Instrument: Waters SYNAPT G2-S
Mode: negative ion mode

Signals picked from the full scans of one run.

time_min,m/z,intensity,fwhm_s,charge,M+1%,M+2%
14.22,390.778,3.9e2,35,-,-,-
14.22,506.765,3.8e2,36,-,-,-
14.22,267.806,2.7e2,36,-,-,-
14.22,508.745,2.5e2,28,-,-,-
14.22,538.771,1.9e2,36,-,-,-
14.22,532.709,1.8e2,41,-,-,-
14.29,246.859,7.2e2,56,-,-,-
14.29,496.774,3.8e2,44,-,-,-
14.29,568.720,3.6e2,23,-,-,-
14.29,439.821,3.4e2,31,-,-,-
14.29,562.764,3.0e2,28,-,-,-
14.29,315.842,2.2e2,36,-,-,-
14.29,414.802,2.1e2,40,-,-,-
14.35,375.874,9.4e2,68,-,-,-
14.35,483.773,4.4e2,40,-,-,-
14.43,403.811,3.7e2,61,-,-,-
14.43,226.917,3.3e2,40,-,-,-
14.43,489.724,2.8e2,25,-,-,-
14.49,170.889,4.1e2,71,-,-,-
14.49,556.746,2.9e2,28,-,-,-
14.49,575.794,2.5e2,53,-,-,-
